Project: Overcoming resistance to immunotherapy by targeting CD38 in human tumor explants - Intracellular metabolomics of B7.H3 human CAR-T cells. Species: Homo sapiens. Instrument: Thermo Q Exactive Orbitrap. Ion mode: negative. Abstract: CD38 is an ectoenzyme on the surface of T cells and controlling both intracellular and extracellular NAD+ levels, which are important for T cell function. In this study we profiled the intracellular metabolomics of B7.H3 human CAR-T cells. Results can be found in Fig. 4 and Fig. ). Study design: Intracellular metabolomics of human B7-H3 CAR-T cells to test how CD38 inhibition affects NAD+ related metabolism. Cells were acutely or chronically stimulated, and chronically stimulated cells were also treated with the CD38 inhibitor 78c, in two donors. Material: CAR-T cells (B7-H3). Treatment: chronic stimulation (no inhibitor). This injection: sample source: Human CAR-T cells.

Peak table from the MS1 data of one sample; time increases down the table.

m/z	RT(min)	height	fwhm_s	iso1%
112.988	9.31	3.1e5	6	-
305.032	9.31	2.5e5	12	-
304.067	9.31	2.0e5	9	-
255.822	9.33	3.4e5	8	-
372.970	9.33	2.8e5	14	-
124.040	9.33	2.3e5	27	-
405.067	9.33	2.1e5	9	-
307.030	9.33	1.9e5	32	-
127.051	9.35	1.4e6	12	-
181.966	9.35	5.0e5	8	-
188.020	9.35	4.5e5	14	-
307.078	9.35	2.5e5	9	-
257.819	9.35	2.3e5	9	-
183.963	9.35	2.1e5	7	-
109.040	9.35	2.1e5	27	-
165.019	9.37	8.3e5	18	-
195.051	9.37	6.6e5	12	-
321.080	9.37	6.3e5	22	-
121.029	9.37	5.3e5	83	-
355.051	9.37	2.6e5	36	-
119.035	9.39	1.4e6	67	-
337.041	9.39	1.0e6	87	-
134.865	9.39	8.3e5	29	-
662.102	9.39	7.1e5	12	26
136.863	9.39	4.8e5	25	-
540.053	9.39	4.6e5	13	22
293.098	9.39	2.0e5	9	-
132.868	9.40	1.5e6	21	-
339.057	9.40	1.4e6	20	17
130.998	9.40	4.0e5	21	-
214.048	9.40	3.6e5	9	-
341.072	9.40	3.6e5	12	-
366.067	9.40	2.0e5	23	-
349.058	9.42	1.2e6	13	-
271.003	9.42	9.6e5	12	-
166.054	9.42	8.3e5	164	-
348.062	9.42	3.7e5	13	-
299.889	9.42	2.5e5	9	-
175.014	9.44	1.3e6	15	-
341.108	9.44	4.2e5	12	-
175.039	9.44	3.9e5	14	-
346.046	9.44	3.9e5	13	-
300.039	9.46	1.4e6	12	10
113.024	9.46	9.8e5	20	-
211.001	9.46	5.1e5	16	-
321.013	9.46	5.0e5	12	-
200.024	9.46	4.7e5	10	-
189.003	9.46	4.6e5	20	-
112.988	9.46	4.5e5	15	-
365.036	9.46	3.5e5	18	-
80.965	9.46	3.4e5	154	-
121.040	9.46	2.8e5	23	-
355.979	9.46	2.5e5	17	-
175.006	9.46	2.5e5	8	-
429.048	9.46	1.9e5	8	-
347.042	9.48	1.7e6	12	12
374.041	9.48	1.4e6	12	-
278.002	9.48	1.3e6	16	-
253.002	9.48	9.4e5	14	-
113.035	9.48	7.2e5	10	-
319.047	9.48	5.6e5	15	-
232.983	9.48	5.3e5	14	-
437.019	9.48	4.5e5	8	-
333.027	9.48	3.7e5	20	-
129.055	9.48	2.3e5	61	-
411.077	9.48	2.1e5	16	-
100.040	9.48	2.0e5	31	-
316.035	9.50	1.4e6	14	-
322.021	9.50	1.3e6	10	-
222.043	9.50	6.5e5	13	-
163.113	9.50	3.4e5	117	-
389.012	9.50	3.2e5	10	-
234.980	9.50	2.1e5	15	-
361.022	9.50	1.9e5	13	-
373.038	9.52	1.9e6	9	-
201.021	9.52	1.5e6	13	-
356.975	9.52	8.1e5	19	-
197.006	9.52	7.4e5	12	-
372.030	9.52	5.2e5	10	-
350.048	9.52	2.9e5	9	-
389.033	9.52	2.8e5	15	-
345.027	9.52	2.6e5	16	-
571.052	9.52	2.3e5	8	-
381.024	9.52	2.3e5	10	-
463.016	9.52	2.2e5	10	-
278.051	9.52	2.1e5	12	-
507.079	9.52	1.9e5	9	-
393.013	9.52	1.9e5	8	-
149.994	9.52	1.9e5	8	-
175.085	9.54	6.8e5	6	-
175.051	9.54	5.4e5	7	-
175.000	9.54	5.0e5	9	-
349.041	9.54	4.4e5	24	-
234.991	9.54	3.7e5	16	-
157.123	9.54	3.5e5	483	-
130.087	9.54	3.4e5	83	-
393.048	9.54	2.4e5	14	-
520.034	9.54	2.1e5	10	-
309.046	9.56	4.1e5	28	-
93.034	9.56	3.4e5	74	-
143.107	9.58	3.3e5	65	-
336.057	9.58	2.1e5	15	-
161.045	9.60	6.0e5	15	-
122.024	9.60	1.9e5	25	-
391.051	9.64	2.5e5	16	-
385.062	9.67	5.8e5	21	-
257.077	9.67	3.0e5	13	-
291.072	9.67	2.6e5	14	-
225.099	9.67	2.3e5	10	-
185.056	9.67	1.9e5	20	-
275.088	9.69	4.4e5	23	-
229.046	9.69	3.4e5	12	-
301.067	9.69	2.0e5	13	-
194.045	9.69	2.0e5	14	-
418.092	9.71	8.4e5	13	16
251.040	9.71	4.9e5	28	-
443.078	9.71	3.7e5	10	-
255.062	9.71	3.0e5	24	-
167.046	9.73	2.2e5	24	-
171.030	9.75	1.8e6	12	7
153.019	9.75	1.0e6	13	9
365.053	9.75	6.9e5	19	14
257.030	9.75	6.0e5	16	12
141.019	9.75	3.8e5	20	-
336.898	9.75	2.5e5	37	-
351.037	9.75	2.1e5	14	-
427.035	9.75	1.8e5	29	-
219.051	9.77	1.4e6	13	9
201.040	9.77	8.6e5	31	-
236.987	9.77	3.2e5	17	-
332.975	9.77	2.3e5	19	-
104.035	9.81	1.4e6	11	-
108.042	9.81	1.1e6	9	-
74.025	9.81	6.6e5	15	-
208.934	9.81	4.6e5	17	-
77.028	9.81	3.7e5	13	-
247.045	9.83	1.5e6	28	-
258.920	9.83	6.7e5	38	-
215.019	9.83	5.9e5	27	-
314.965	9.83	2.8e5	24	-
266.998	9.83	2.3e5	17	-
236.030	9.83	2.2e5	10	-
391.088	9.85	5.2e5	40	-
159.030	9.85	3.0e5	20	-
344.976	9.85	2.7e5	19	-
276.931	9.85	2.5e5	38	-
159.041	9.89	5.4e5	26	-
333.046	9.89	4.1e5	24	18
151.051	9.89	3.1e5	28	-
405.067	9.89	2.6e5	28	-
205.035	9.89	2.5e5	35	-
249.061	9.89	2.5e5	14	-
116.959	9.89	1.9e5	64	-
319.078	9.91	1.6e6	28	16
182.058	9.91	8.2e5	10	-
244.059	9.91	5.0e5	13	-
154.027	9.91	2.7e5	10	-
328.058	9.91	2.5e5	14	-
377.072	9.91	2.4e5	34	-
78.959	9.91	2.2e5	10	-
185.009	9.91	2.0e5	36	-
174.088	9.91	1.9e5	12	-
131.082	9.93	2.3e5	12	-
134.049	9.95	7.7e5	5	-
181.061	9.95	3.9e5	15	-
110.985	9.95	3.7e5	9	-
146.039	9.95	3.1e5	8	-
231.014	9.95	2.3e5	21	-
232.046	9.95	2.0e5	21	-
409.098	9.97	6.8e5	22	-
130.051	9.97	5.5e5	13	-
364.985	9.97	3.9e5	41	-
208.020	9.97	3.7e5	13	-
144.006	9.97	3.3e5	34	-
103.999	9.97	3.1e5	56	-
343.076	9.97	2.6e5	9	-
211.072	9.97	2.4e5	15	-
353.036	9.97	2.3e5	13	-
320.011	9.97	2.0e5	10	-
315.080	9.98	2.0e6	9	11
275.040	9.98	1.3e6	29	12
327.047	9.98	8.8e5	16	-
305.051	9.98	7.7e5	37	-
337.062	9.98	7.0e5	8	-
321.094	9.98	6.1e5	8	-
107.066	9.98	5.7e5	12	-
343.030	9.98	5.1e5	38	-
321.046	9.98	4.1e5	38	-
290.051	9.98	4.1e5	12	-
359.044	9.98	3.3e5	12	-
151.056	9.98	3.2e5	10	-
184.001	9.98	2.7e5	13	-
147.043	9.98	2.6e5	9	-
233.030	9.98	2.2e5	37	-
216.051	9.98	2.2e5	19	-
331.047	9.98	2.1e5	27	-
134.049	10.00	7.8e5	6	-
265.056	10.00	3.8e5	23	-
250.019	10.00	2.7e5	12	-
246.061	10.00	2.3e5	19	-
203.019	10.02	6.2e5	26	-
189.040	10.02	6.0e5	13	-
360.055	10.02	1.9e5	15	-
100.985	10.04	9.2e5	233	-
134.865	10.04	7.0e5	6	-
558.064	10.04	6.9e5	13	20
232.924	10.04	6.9e5	48	-
124.007	10.04	6.3e5	5	-
204.004	10.04	4.2e5	9	-
136.863	10.04	3.4e5	5	-
187.025	10.04	2.7e5	51	-
293.051	10.04	2.6e5	37	-
480.183	10.04	2.5e5	12	-
286.911	10.04	1.9e5	3	-
301.065	10.06	5.6e5	7	-
230.078	10.06	3.0e5	14	-
274.056	10.06	2.9e5	24	-
300.049	10.06	1.8e5	10	-
194.905	10.08	4.2e5	33	-
91.022	10.08	4.1e5	80	-
442.962	10.08	3.2e5	38	-
288.949	10.08	3.2e5	30	-
335.061	10.08	2.7e5	19	-
450.948	10.08	2.2e5	23	-
273.072	10.08	2.2e5	20	-
360.970	10.08	1.9e5	27	-
372.970	10.10	1.2e6	65	13
88.040	10.10	4.9e5	12	-
292.060	10.10	3.9e5	7	-
287.049	10.10	3.8e5	7	-
188.067	10.10	3.7e5	16	-
193.061	10.10	2.8e5	12	-
169.014	10.10	2.0e5	43	-
411.058	10.10	1.9e5	19	-
154.012	10.12	6.8e5	10	-
212.020	10.12	4.4e5	13	-
159.022	10.12	4.1e5	8	-
459.007	10.12	2.7e5	20	-
136.037	10.12	2.5e5	12	-
210.972	10.12	2.4e5	34	-
396.067	10.12	1.9e5	16	-
283.067	10.14	3.1e5	19	-
259.057	10.16	1.2e6	12	10
102.019	10.16	4.6e5	26	-
395.063	10.18	1.2e6	16	-
247.093	10.18	7.4e5	13	11
199.024	10.18	4.6e5	22	-
394.067	10.18	3.1e5	13	-
477.069	10.18	2.7e5	14	-
324.086	10.18	2.5e5	12	-
377.053	10.18	2.3e5	20	-
433.079	10.18	2.2e5	19	-
174.954	10.18	1.9e5	93	-
358.052	10.20	3.8e5	10	-
162.040	10.20	3.7e5	29	-
248.983	10.20	3.7e5	8	-
271.104	10.20	3.6e5	12	-
381.030	10.20	3.0e5	23	-
289.020	10.20	2.8e5	15	-
291.035	10.20	2.7e5	31	-
192.988	10.20	2.7e5	8	-
277.943	10.20	2.2e5	13	-
181.014	10.20	1.9e5	21	-
333.074	10.20	1.9e5	12	-
336.105	10.22	1.3e6	32	-
346.007	10.22	1.2e6	16	15
291.083	10.22	4.9e5	13	-
338.021	10.22	3.8e5	10	-
336.071	10.22	3.6e5	10	-
345.011	10.22	3.3e5	14	-
335.090	10.22	2.9e5	10	-
487.100	10.22	2.7e5	10	-
164.048	10.22	2.4e5	14	-
461.074	10.22	2.2e5	29	-
407.083	10.22	2.0e5	44	-
166.998	10.24	1.9e5	15	-
338.090	10.24	1.8e5	17	-
256.046	10.26	6.3e5	14	14
273.037	10.26	4.0e5	10	-
302.051	10.26	3.9e5	35	-
222.015	10.26	2.1e5	12	-
218.030	10.29	1.4e6	52	-
127.999	10.29	8.9e5	37	-
267.033	10.29	5.6e5	16	-
373.084	10.29	4.7e5	10	-
279.083	10.29	4.1e5	12	-
329.120	10.29	3.7e5	10	-
538.147	10.29	3.0e5	9	-
226.030	10.29	2.7e5	13	-
367.076	10.29	2.6e5	12	-
193.035	10.29	1.9e5	16	-
381.069	10.29	1.9e5	14	-
96.977	10.31	6.7e5	71	-
337.089	10.31	5.5e5	14	-
202.012	10.31	2.4e5	15	-
363.073	10.33	9.0e5	19	-
190.052	10.33	3.7e5	16	-
164.063	10.33	3.4e5	15	-
355.051	10.33	3.3e5	21	-
196.025	10.33	2.7e5	22	-
227.019	10.33	2.3e5	13	-
359.087	10.33	2.2e5	9	-
371.046	10.35	3.5e5	20	-
98.025	10.35	3.3e5	85	-
191.009	10.35	2.0e5	27	-
298.054	10.35	1.9e5	12	-
565.111	10.35	1.9e5	9	-
378.065	10.37	7.7e5	13	23
316.065	10.37	6.6e5	13	-
396.076	10.37	4.1e5	12	-
318.094	10.37	2.8e5	12	-
303.035	10.37	1.9e5	17	-
382.079	10.39	1.8e6	12	13
606.074	10.39	1.6e6	14	18
95.980	10.39	1.1e6	136	-
219.050	10.39	1.1e6	9	10
202.035	10.39	2.6e5	14	-
340.026	10.39	2.5e5	10	-
85.029	10.41	1.8e6	8	-
381.083	10.41	5.0e5	10	-
129.013	10.41	2.2e5	19	-
613.141	10.41	1.9e5	12	-
339.056	10.43	4.1e5	15	-
371.974	10.43	3.1e5	62	-
302.533	10.43	3.1e5	13	-
246.109	10.45	5.2e5	15	-
343.041	10.47	3.6e5	15	-
96.977	10.49	8.1e5	62	-
301.017	10.49	3.1e5	19	-
361.017	10.49	2.6e5	8	-
146.975	10.49	2.5e5	27	-
333.026	10.49	1.9e5	28	-
381.048	10.51	6.4e5	21	-
213.001	10.51	4.4e5	22	-
304.989	10.51	3.4e5	17	-
173.026	10.51	2.5e5	20	-
391.981	10.51	2.2e5	64	-
418.043	10.51	2.0e5	16	-
487.019	10.53	1.3e6	20	21
343.028	10.53	1.2e6	21	-
319.047	10.53	3.8e5	15	-
147.023	10.53	3.7e5	22	-
151.051	10.53	3.5e5	19	-
389.985	10.53	3.4e5	76	-
619.038	10.53	2.9e5	17	32
181.061	10.53	2.9e5	14	-
208.046	10.53	2.8e5	16	-
191.007	10.53	2.6e5	8	-
168.954	10.53	2.6e5	19	-
231.050	10.53	2.2e5	13	-
441.049	10.54	1.2e6	16	15
443.013	10.54	7.2e5	14	18
347.042	10.54	6.5e5	17	-
502.979	10.54	4.9e5	14	23
250.986	10.54	3.7e5	22	-
129.024	10.54	3.5e5	20	-
251.003	10.54	3.5e5	24	-
306.968	10.54	3.0e5	20	-
520.990	10.54	2.7e5	16	39
436.053	10.54	2.4e5	14	37
327.046	10.54	2.3e5	8	-
391.006	10.54	2.2e5	15	-
233.006	10.54	1.9e5	20	-
152.980	10.56	1.9e6	21	6
245.030	10.56	1.8e6	14	10
455.084	10.56	1.2e6	12	15
293.996	10.56	6.2e5	25	-
365.053	10.56	5.4e5	21	-
362.041	10.56	3.3e5	22	-
366.989	10.56	2.6e5	16	-
263.017	10.56	2.5e5	20	-
188.986	10.56	2.1e5	20	-
423.039	10.58	2.0e6	19	-
217.016	10.58	1.5e6	17	-
83.014	10.58	1.4e6	21	6
405.028	10.58	1.4e6	21	-
71.014	10.58	1.2e6	23	-
425.002	10.58	1.2e6	16	20
505.030	10.58	9.9e5	13	14
363.037	10.58	9.7e5	24	16
130.998	10.58	8.4e5	22	-
397.042	10.58	5.5e5	17	-
228.051	10.58	5.5e5	17	-
301.067	10.58	4.4e5	19	-
123.902	10.58	4.2e5	130	-
454.088	10.58	4.1e5	10	-
486.023	10.58	4.0e5	16	-
216.019	10.58	3.8e5	19	-
299.038	10.58	2.9e5	21	-
421.002	10.58	2.7e5	16	-
439.012	10.58	2.5e5	16	-
655.059	10.58	2.1e5	14	-
413.014	10.58	2.1e5	16	-
281.027	10.60	7.3e5	20	17
251.017	10.60	4.6e5	21	-
421.072	10.60	2.7e5	16	-
312.007	10.60	2.5e5	42	-
408.991	10.60	1.9e5	22	-
424.041	10.62	1.0e6	14	-
313.003	10.62	9.2e5	45	10
